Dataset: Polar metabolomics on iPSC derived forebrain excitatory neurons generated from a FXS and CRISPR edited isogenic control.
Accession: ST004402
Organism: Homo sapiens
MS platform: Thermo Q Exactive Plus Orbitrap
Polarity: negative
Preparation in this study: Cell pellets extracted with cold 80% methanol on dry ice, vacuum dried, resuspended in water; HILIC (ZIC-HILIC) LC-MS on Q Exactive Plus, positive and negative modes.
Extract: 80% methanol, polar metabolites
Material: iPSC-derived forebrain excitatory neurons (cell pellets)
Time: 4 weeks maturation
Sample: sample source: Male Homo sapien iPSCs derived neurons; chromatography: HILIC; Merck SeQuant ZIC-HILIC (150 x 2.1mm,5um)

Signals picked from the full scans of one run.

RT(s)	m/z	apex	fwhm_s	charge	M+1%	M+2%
277	218.103	8.4e6	26	1	10	1
280	107.035	5.5e6	16	-	-	-
280	145.051	2.3e6	93	-	-	-
280	91.029	1.3e6	36	-	-	-
280	123.055	5.3e5	95	-	-	-
282	82.040	5.6e5	69	-	-	-
285	82.953	3.9e5	14	-	-	-
286	93.033	5.3e5	55	-	-	-
289	131.035	1.5e6	39	-	-	-
289	136.051	7.7e5	95	-	-	-
290	106.040	9.3e6	20	-	-	-
292	94.989	1.0e6	6	-	-	-
299	164.071	3.0e7	14	1	10	-
299	94.989	2.0e6	13	-	-	-
300	147.044	1.4e6	11	1	10	-
300	237.124	9.3e5	28	1	13	-
300	169.097	3.8e5	42	-	-	-
300	249.049	3.1e5	23	-	-	-
302	351.133	6.2e5	19	1	18	-
303	206.049	3.1e5	17	1	16	-
309	89.023	2.3e6	6	-	-	-
312	91.029	1.2e6	4	-	-	-
312	160.061	3.8e5	14	-	-	-
313	107.035	5.7e6	56	-	-	-
313	83.024	1.7e6	39	-	-	-
313	166.053	1.1e6	43	-	-	-
313	121.051	1.1e6	35	1	5	-
313	105.045	7.4e5	39	-	-	-
313	121.040	3.6e5	72	-	-	-
313	135.030	3.1e5	22	-	-	-
321	89.023	8.4e6	7	1	4	13
321	106.040	7.8e6	14	-	-	-
328	146.965	2.0e6	12	-	-	-
331	322.069	6.0e5	5	1	7	4
331	209.949	6.0e5	7	1	18	13
338	196.072	1.6e7	20	-	-	-
338	81.044	5.4e5	6	-	-	-
338	110.071	3.8e5	10	-	-	-
338	75.007	3.5e5	7	-	-	-
339	106.040	7.6e6	33	-	-	-
339	83.024	1.7e6	4	-	-	-
339	91.029	1.2e6	11	-	-	-
339	131.090	8.0e5	9	-	-	-
339	148.051	7.8e5	130	-	-	-
339	82.028	7.5e5	7	-	-	-
339	134.035	6.8e5	17	-	-	-
339	122.035	6.0e5	10	-	-	-
339	82.040	4.8e5	6	-	-	-
339	154.061	4.5e5	20	-	-	-
341	197.075	1.4e6	20	-	-	-
341	122.975	5.2e5	7	-	-	-
342	114.055	4.5e5	11	-	-	-
343	89.023	1.0e6	6	-	-	-
345	237.091	1.1e8	16	1	8	4
345	434.172	5.2e6	17	-	-	-
345	475.190	4.2e6	17	1	20	8
345	259.073	7.0e5	21	-	-	-
345	92.024	6.9e5	6	1	5	-
345	130.040	5.8e5	8	-	-	-
345	79.955	5.6e5	10	-	-	-
346	82.040	4.4e5	33	-	-	-
348	128.034	5.3e6	17	1	5	-
348	435.175	9.7e5	16	1	11	5
348	238.089	6.3e5	17	-	-	-
349	130.086	4.5e7	17	1	7	-
349	122.975	6.9e5	48	-	-	-
349	80.964	3.8e5	10	-	-	-
351	114.055	5.4e5	11	-	-	-
356	109.039	1.7e6	68	-	-	-
356	83.024	1.3e6	6	-	-	-
356	91.029	9.6e5	13	-	-	-
356	89.023	8.2e5	61	-	-	-
356	122.035	6.7e5	100	-	-	-
356	92.024	6.4e5	102	-	-	-
359	497.173	2.1e6	15	1	18	7
359	411.057	3.5e5	9	1	14	-
361	203.082	5.0e6	17	1	10	-
361	120.056	6.6e5	13	-	-	-
361	136.051	5.7e5	118	-	-	-
361	148.043	5.5e5	16	-	-	-
362	106.980	3.1e5	40	-	-	-
362	322.069	4.8e5	7	1	9	5
365	131.035	1.4e6	56	1	7	-
365	130.040	8.4e5	10	-	-	-
365	120.056	7.8e5	72	-	-	-
365	90.008	6.5e5	122	-	-	-
368	146.045	2.2e6	16	1	6	-
368	166.053	8.1e5	20	-	-	-
368	416.098	1.5e6	19	1	15	-
372	80.964	4.0e5	24	-	-	-
375	134.046	4.1e5	85	-	-	-
378	204.089	5.6e5	35	1	13	-
382	170.996	1.4e6	17	1	4	-
382	91.029	7.5e5	15	-	-	-
384	166.053	1.1e6	39	-	-	-
394	91.029	7.8e5	6	-	-	-
394	255.133	3.2e5	13	1	11	-
397	93.033	4.9e5	32	-	-	-
400	116.070	2.4e7	17	1	6	-
400	237.091	6.0e6	3	1	8	4
400	132.867	5.5e5	6	-	-	-
400	196.072	4.7e5	6	-	-	-
400	322.069	4.1e5	4	-	-	-
400	203.082	3.9e5	6	-	-	-
400	134.864	3.1e5	6	-	-	-
404	81.044	4.3e5	55	-	-	-
405	130.040	5.8e5	65	-	-	-
408	94.979	2.4e6	114	-	-	-
410	172.957	5.2e5	71	-	-	-
411	91.029	5.6e5	7	-	-	-
413	134.046	4.6e5	87	-	-	-
414	128.009	7.2e5	14	-	-	-
414	76.969	6.4e5	108	-	-	-
415	114.055	3.8e7	11	1	0	-
415	180.066	3.5e6	7	-	-	-
415	115.058	2.2e6	16	1	8	-
415	169.097	3.8e5	49	-	-	-
416	237.091	3.5e6	3	1	8	4
416	322.069	5.6e5	6	-	-	-
417	89.023	6.3e5	6	-	-	-
418	202.048	4.2e5	17	1	10	-
418	181.069	4.0e5	13	-	-	-
420	93.033	5.1e5	17	-	-	-
420	383.123	3.1e5	9	1	17	-
421	106.040	6.4e6	23	-	-	-
421	83.024	1.1e6	19	-	-	-
421	134.035	5.6e5	63	1	9	-
421	105.045	4.8e5	43	-	-	-
421	81.044	3.8e5	22	-	-	-
424	170.996	5.8e6	19	1	3	4
424	216.099	3.2e6	19	1	9	-
428	93.033	5.0e5	9	-	-	-
434	166.053	8.7e5	33	-	-	-
438	93.033	4.7e5	13	-	-	-
439	237.091	6.0e5	3	1	9	-
440	106.040	5.7e6	48	-	-	-
440	83.024	9.9e5	39	1	4	-
440	91.029	7.9e5	19	-	-	-
440	164.038	6.1e5	6	-	-	-
441	81.044	3.4e5	19	-	-	-
449	164.038	7.9e5	17	-	-	-
449	197.807	3.5e5	16	-	-	-
450	215.032	6.5e5	14	1	7	33
452	293.176	3.6e5	13	-	-	-
453	80.915	9.1e5	16	-	-	-
453	78.918	7.6e5	16	-	-	-
453	163.024	5.9e5	10	-	-	-
453	103.002	3.4e5	10	-	-	-
453	328.169	3.0e5	13	-	-	-
454	135.029	2.2e6	12	1	4	-
456	208.934	2.1e6	12	-	-	-
456	210.931	9.0e5	12	-	-	-
456	245.043	4.8e5	10	1	8	6
456	288.909	4.6e5	14	-	-	-
456	286.912	8.7e5	17	-	-	-
456	312.909	3.8e5	11	1	24	45
457	80.964	5.7e5	94	-	-	-
457	169.097	4.4e5	22	1	7	-
457	138.874	4.3e5	12	-	-	-
457	136.876	4.0e5	12	-	-	-
458	292.104	1.2e6	10	1	12	-
459	122.071	1.1e6	10	1	7	-
459	166.061	4.8e5	12	-	-	-
459	202.038	3.0e5	10	-	-	-
460	232.924	1.2e6	22	-	-	-
462	217.048	6.4e6	25	1	7	33
462	92.927	2.8e6	20	-	-	-
462	94.924	2.0e6	20	-	-	-
462	78.958	7.6e5	20	-	-	-
462	285.046	7.0e5	13	1	4	6
462	146.866	6.3e5	7	-	-	-
462	280.104	5.1e5	13	-	-	-
463	96.968	3.7e6	12	-	-	-
463	181.071	1.2e6	23	1	8	-
466	126.935	8.0e5	35	-	-	-
467	98.966	1.1e6	22	-	-	-
467	75.007	5.6e5	42	-	-	-
469	128.932	5.1e5	35	-	-	-
469	142.050	5.1e5	13	-	-	-
469	246.057	4.6e5	21	-	-	-
470	128.891	3.1e6	14	1	12	102
470	132.885	1.5e6	14	1	8	16
470	144.869	8.3e5	14	-	-	-
470	117.018	6.5e5	13	-	-	-
470	198.954	3.4e5	23	-	-	-
472	96.968	4.0e6	9	-	-	-
472	164.839	1.6e6	19	-	-	-
472	162.842	1.6e6	20	-	-	-
472	166.834	6.3e5	19	-	-	-
472	172.957	3.7e5	25	-	-	-
473	208.934	1.7e6	7	-	-	-
473	165.836	1.0e6	25	-	-	-
473	163.839	9.9e5	27	-	-	-
473	210.931	7.3e5	7	-	-	-
473	211.973	3.7e5	4	-	-	-
473	167.833	3.0e5	25	-	-	-
473	213.970	2.9e5	6	-	-	-
475	308.099	2.0e6	7	1	10	3
475	293.176	3.0e5	10	1	21	2
476	215.032	1.5e7	13	1	7	35
